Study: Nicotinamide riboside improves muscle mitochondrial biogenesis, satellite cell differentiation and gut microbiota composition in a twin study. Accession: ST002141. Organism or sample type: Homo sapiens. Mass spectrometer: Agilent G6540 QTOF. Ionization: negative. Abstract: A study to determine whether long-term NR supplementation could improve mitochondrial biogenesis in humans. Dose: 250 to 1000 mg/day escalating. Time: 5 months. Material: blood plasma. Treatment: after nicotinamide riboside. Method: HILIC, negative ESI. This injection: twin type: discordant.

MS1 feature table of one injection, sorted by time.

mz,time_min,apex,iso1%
848.996,0.73,1.3e3,-
412.992,0.74,1.3e3,-
792.534,0.74,1.2e3,-
789.003,0.74,9.9e2,-
634.994,0.75,1.4e3,-
494.996,0.75,1.3e3,-
444.997,0.75,1.3e3,-
661.011,0.75,1.2e3,-
286.988,0.75,1.1e3,-
851.011,0.75,1.1e3,-
865.012,0.75,1.0e3,-
843.003,0.75,9.3e2,-
618.998,0.76,1.4e3,-
354.991,0.76,1.3e3,-
765.004,0.76,1.1e3,-
767.008,0.76,9.6e2,-
563.004,0.77,1.4e3,-
514.997,0.77,1.3e3,-
304.997,0.77,1.3e3,-
702.995,0.77,1.1e3,-
292.987,0.78,1.2e3,-
823.008,0.78,1.2e3,-
794.534,0.78,9.2e2,-
721.003,0.79,1.3e3,-
687.002,0.79,1.1e3,-
811.006,0.79,1.0e3,-
316.991,0.80,1.4e3,-
328.988,0.80,9.1e2,-
845.000,0.80,9.0e2,-
630.994,0.81,1.0e3,-
661.001,0.82,1.1e3,-
602.992,0.82,1.1e3,-
360.992,0.85,1.4e3,-
583.000,0.85,1.3e3,-
531.004,0.85,1.2e3,-
763.012,0.85,1.2e3,-
869.006,0.85,1.0e3,-
728.997,0.86,9.4e2,-
266.993,0.86,9.1e2,-
404.993,0.87,1.1e3,-
647.006,0.87,9.8e2,-
294.987,0.88,1.3e3,-
318.992,0.89,1.1e3,-
497.003,0.89,1.1e3,-
539.002,0.91,1.5e3,-
165.042,0.91,1.4e3,-
645.006,0.91,1.1e3,-
795.004,0.91,1.1e3,-
662.998,0.91,9.3e2,-
454.995,0.92,1.2e3,-
863.002,0.92,1.1e3,-
329.000,0.92,9.5e2,-
280.995,0.92,9.4e2,-
456.990,0.93,1.2e3,-
436.995,0.94,1.3e3,-
773.579,0.94,1.2e3,-
735.008,0.94,1.1e3,-
494.987,0.94,1.0e3,-
426.996,0.95,1.2e3,-
815.551,0.95,1.2e3,-
256.987,0.96,1.1e3,-
688.997,0.97,1.2e3,-
729.004,0.97,9.5e2,-
724.997,0.97,9.4e2,-
767.002,0.97,9.1e2,-
941.009,0.97,9.1e2,-
606.995,0.98,1.1e3,-
247.000,0.98,1.1e3,-
750.540,0.98,1.0e3,-
286.989,0.98,9.9e2,-
953.011,0.99,9.2e2,-
728.996,1.00,1.3e3,-
442.996,1.01,1.2e3,-
791.002,1.01,1.2e3,-
681.010,1.02,1.4e3,-
378.996,1.02,1.3e3,-
410.993,1.02,1.3e3,-
817.008,1.02,1.2e3,-
240.990,1.02,1.0e3,-
743.005,1.02,1.0e3,-
847.005,1.02,1.0e3,-
841.008,1.02,1.0e3,-
837.014,1.02,9.5e2,-
538.996,1.03,1.4e3,-
526.997,1.03,1.4e3,-
566.998,1.03,1.4e3,-
667.002,1.03,1.4e3,-
478.997,1.03,1.4e3,-
619.001,1.03,1.4e3,-
616.998,1.03,1.3e3,-
360.995,1.03,1.3e3,-
673.002,1.03,1.3e3,-
578.995,1.03,1.3e3,-
292.989,1.03,1.3e3,-
723.000,1.03,1.3e3,-
725.007,1.03,1.3e3,-
695.001,1.03,1.2e3,-
689.003,1.03,1.2e3,-
625.000,1.03,1.2e3,-
879.009,1.03,1.2e3,-
753.003,1.03,1.1e3,-
200.998,1.03,1.1e3,-
683.007,1.03,1.1e3,-
570.995,1.03,1.1e3,-
176.998,1.03,1.1e3,-
168.990,1.03,1.1e3,-
819.009,1.03,1.1e3,-
805.006,1.03,1.1e3,-
799.012,1.03,1.1e3,-
248.997,1.03,1.1e3,-
797.006,1.03,1.0e3,-
802.558,1.03,9.8e2,-
260.993,1.03,9.0e2,-
288.998,1.04,1.5e3,-
647.000,1.04,1.4e3,-
657.003,1.04,1.4e3,-
446.994,1.04,1.4e3,-
641.003,1.04,1.4e3,-
348.996,1.04,1.4e3,-
614.999,1.04,1.3e3,-
679.001,1.04,1.3e3,-
362.992,1.04,1.3e3,-
584.998,1.04,1.3e3,-
328.994,1.04,1.3e3,-
665.000,1.04,1.3e3,-
783.005,1.04,1.3e3,-
602.999,1.04,1.3e3,-
254.992,1.04,1.3e3,-
643.003,1.04,1.3e3,-
588.997,1.04,1.2e3,44
222.993,1.04,1.2e3,-
94.995,1.04,1.2e3,-
621.000,1.04,1.2e3,-
692.999,1.04,1.2e3,-
272.996,1.04,1.2e3,-
524.991,1.04,1.2e3,-
320.991,1.04,1.2e3,-
293.177,1.04,1.2e3,-
709.002,1.04,1.2e3,-
228.993,1.04,1.2e3,-
803.008,1.04,1.2e3,-
224.995,1.04,1.1e3,-
823.003,1.04,1.1e3,-
763.007,1.04,1.1e3,-
737.005,1.04,1.1e3,-
785.004,1.04,1.1e3,-
310.993,1.04,1.1e3,-
238.995,1.04,1.1e3,-
845.007,1.04,1.1e3,-
741.007,1.04,1.1e3,-
881.005,1.04,1.0e3,-
809.001,1.04,1.0e3,-
835.008,1.04,1.0e3,-
833.010,1.04,9.8e2,-
849.006,1.04,9.8e2,-
901.003,1.04,9.7e2,-
208.984,1.04,9.6e2,-
862.996,1.04,9.4e2,-
937.012,1.04,9.4e2,-
995.006,1.04,9.2e2,-
825.009,1.04,9.2e2,-
270.990,1.04,9.2e2,-
807.003,1.04,9.2e2,-
927.013,1.04,9.1e2,-
731.003,1.05,1.4e3,-
501.001,1.05,1.4e3,-
412.997,1.05,1.4e3,-
342.989,1.05,1.3e3,-
739.000,1.05,1.3e3,-
304.992,1.05,1.3e3,-
392.992,1.05,1.3e3,-
681.000,1.05,1.3e3,-
316.993,1.05,1.3e3,-
559.000,1.05,1.3e3,-
697.002,1.05,1.2e3,-
639.001,1.05,1.2e3,-
711.002,1.05,1.2e3,-
224.998,1.05,1.2e3,-
721.002,1.05,1.2e3,-
943.004,1.05,1.1e3,-
524.998,1.05,1.1e3,-
190.994,1.05,1.1e3,-
779.003,1.05,1.0e3,-
406.991,1.06,1.4e3,-
605.001,1.06,1.4e3,-
587.000,1.06,1.3e3,-
703.001,1.06,1.2e3,-
1033.984,1.06,1.2e3,-
659.004,1.07,1.3e3,-
725.002,1.07,1.1e3,-
853.011,1.07,9.1e2,-
564.995,1.08,1.1e3,-
250.990,1.08,9.1e2,-
402.996,1.09,1.4e3,-
476.992,1.09,1.3e3,-
626.998,1.10,1.3e3,-
475.000,1.10,1.2e3,-
455.003,1.10,1.2e3,-
802.996,1.10,9.3e2,-
530.998,1.11,1.0e3,-
568.995,1.12,1.2e3,-
280.984,1.14,1.2e3,-
671.006,1.14,1.0e3,-
334.988,1.15,1.2e3,-
1033.993,1.15,1.0e3,-
412.990,1.15,1.0e3,-
612.990,1.15,9.3e2,-
312.993,1.16,1.1e3,-
556.318,1.17,1.2e3,-
592.995,1.17,1.1e3,-
660.996,1.17,1.0e3,-
364.998,1.17,9.3e2,-
522.993,1.18,1.4e3,-
531.004,1.18,1.4e3,-
494.991,1.19,1.1e3,-
705.000,1.19,1.1e3,-
582.991,1.19,1.1e3,-
460.990,1.19,1.1e3,-
634.995,1.19,1.1e3,-
540.993,1.19,9.2e2,-
414.998,1.19,9.0e2,-
420.992,1.20,1.3e3,-
256.988,1.20,1.2e3,-
360.987,1.20,1.1e3,-
598.992,1.20,1.0e3,-
657.007,1.20,1.0e3,-
788.995,1.20,9.1e2,-
298.997,1.21,1.0e3,-
463.001,1.22,1.3e3,-
286.990,1.22,1.2e3,-
291.000,1.22,1.2e3,-
700.998,1.22,9.8e2,-
348.992,1.22,9.5e2,-
577.003,1.22,9.3e2,-
678.998,1.23,1.2e3,-
608.995,1.23,1.0e3,-
557.318,1.23,9.2e2,-
371.001,1.24,9.7e2,-
614.344,1.24,9.0e2,-
368.990,1.25,1.4e3,-
226.997,1.25,1.4e3,-
544.995,1.25,1.3e3,-
565.000,1.25,1.2e3,46
656.316,1.25,1.2e3,-
617.002,1.25,1.2e3,-
410.989,1.25,1.1e3,-
558.331,1.26,1.4e3,-
402.999,1.26,1.2e3,-
558.997,1.26,1.2e3,-
492.995,1.26,1.2e3,-
312.993,1.26,9.1e2,-
641.001,1.27,1.4e3,-
1111.689,1.27,1.3e3,-
679.007,1.27,1.2e3,-
414.993,1.27,1.1e3,-
524.991,1.27,9.2e2,-
422.997,1.28,1.3e3,-
468.993,1.28,1.3e3,-
713.002,1.28,1.3e3,-
576.996,1.28,1.2e3,-
466.996,1.28,1.1e3,-
448.995,1.28,1.1e3,-
402.992,1.29,1.3e3,-
654.996,1.29,1.2e3,-
445.000,1.29,1.2e3,-
396.998,1.29,1.1e3,-
404.999,1.29,1.0e3,-
428.998,1.29,1.0e3,-
506.325,1.30,1.2e3,-
771.006,1.30,1.1e3,-
586.317,1.30,1.0e3,-
460.998,1.31,1.3e3,-
250.994,1.31,1.2e3,-
412.997,1.31,1.2e3,-
426.991,1.31,1.2e3,-
727.008,1.31,1.1e3,-
651.006,1.31,9.9e2,-
690.991,1.31,9.0e2,-
504.309,1.32,1.3e3,-
373.000,1.32,1.2e3,-
632.320,1.32,1.2e3,-
585.001,1.32,1.0e3,-
593.003,1.32,9.7e2,-
352.990,1.32,9.4e2,-
729.007,1.32,9.0e2,-
420.998,1.33,1.3e3,-
364.995,1.33,1.2e3,-
749.004,1.33,9.8e2,-
881.013,1.33,8.9e2,-
1554.999,1.34,1.4e3,104
388.994,1.34,1.3e3,-
547.004,1.34,1.2e3,-
569.004,1.34,1.1e3,-
399.003,1.34,1.1e3,-
528.999,1.34,1.0e3,-
298.994,1.34,9.3e2,-
448.999,1.35,1.4e3,-
504.998,1.35,1.3e3,-
623.001,1.35,1.2e3,-
320.995,1.35,1.2e3,-
486.996,1.35,1.2e3,-
508.999,1.35,1.1e3,-
545.004,1.35,1.1e3,-
795.005,1.35,9.9e2,-
240.990,1.35,9.3e2,-
442.998,1.37,1.2e3,-
224.996,1.37,1.1e3,-
352.996,1.37,9.7e2,-
757.005,1.38,1.1e3,-
1103.651,1.38,1.1e3,-
815.006,1.38,9.4e2,-
1025.632,1.38,9.3e2,64
592.994,1.39,1.3e3,-
532.300,1.39,1.3e3,-
498.996,1.39,1.1e3,-
819.004,1.39,1.0e3,50
384.993,1.40,1.3e3,-
444.991,1.40,1.2e3,-
671.000,1.40,1.1e3,-
410.998,1.40,1.1e3,-
304.997,1.40,9.7e2,-
751.006,1.40,9.7e2,-
582.340,1.40,9.5e2,-
400.995,1.41,1.5e3,-
338.997,1.41,1.4e3,-
398.995,1.41,1.3e3,-
526.315,1.41,1.3e3,-
284.996,1.41,1.2e3,-
342.990,1.41,1.2e3,-
719.003,1.41,9.8e2,-
252.988,1.41,9.6e2,-
248.995,1.41,9.3e2,-
765.006,1.41,9.2e2,-
542.996,1.41,9.2e2,-
619.002,1.41,9.1e2,-
505.006,1.42,1.3e3,-
462.995,1.42,1.3e3,-
480.998,1.42,1.3e3,-
568.998,1.42,1.3e3,-
478.998,1.42,1.2e3,-
609.000,1.42,1.2e3,-
518.999,1.42,1.1e3,-
823.011,1.42,9.5e2,-
554.999,1.43,1.4e3,-
550.998,1.43,1.4e3,-
544.995,1.43,1.4e3,-
613.004,1.43,1.3e3,-
274.994,1.43,1.3e3,-
512.998,1.43,1.3e3,-
366.994,1.43,1.3e3,-
436.989,1.43,1.3e3,-
258.998,1.43,1.2e3,-
763.006,1.43,1.2e3,-
288.995,1.43,1.1e3,-
410.991,1.43,1.1e3,-
460.999,1.43,1.0e3,-
745.004,1.43,1.0e3,-
724.994,1.43,9.4e2,-
467.001,1.44,1.4e3,-
673.002,1.44,1.2e3,-
496.994,1.44,1.1e3,-
635.003,1.44,1.1e3,-
668.997,1.44,1.1e3,-
298.993,1.44,1.0e3,-
729.006,1.44,1.0e3,-
292.987,1.44,9.6e2,-
919.001,1.44,9.4e2,-
805.003,1.44,9.1e2,-
857.005,1.44,9.0e2,-
667.003,1.44,9.0e2,-
510.998,1.46,1.3e3,-
571.000,1.46,1.3e3,-
743.008,1.46,1.0e3,-
741.002,1.46,9.3e2,-
837.006,1.46,9.2e2,-
364.998,1.46,9.2e2,-
516.998,1.47,1.4e3,-
430.995,1.47,1.3e3,-
388.993,1.47,1.2e3,-
404.995,1.47,1.1e3,-
280.989,1.47,1.0e3,-
835.005,1.47,9.7e2,-
923.009,1.47,9.5e2,-
748.996,1.47,9.2e2,-
843.003,1.47,9.0e2,-
392.992,1.48,1.3e3,-
544.998,1.48,1.3e3,-
508.995,1.48,1.3e3,-
370.993,1.48,1.2e3,-
680.999,1.48,1.2e3,-
354.990,1.48,1.1e3,-
628.996,1.48,1.1e3,-
316.992,1.48,1.1e3,-
735.004,1.48,1.1e3,-
298.996,1.48,1.1e3,-
781.003,1.48,9.7e2,-
597.002,1.48,9.6e2,-
330.988,1.48,9.1e2,-
368.993,1.49,1.4e3,-
448.994,1.49,1.2e3,-
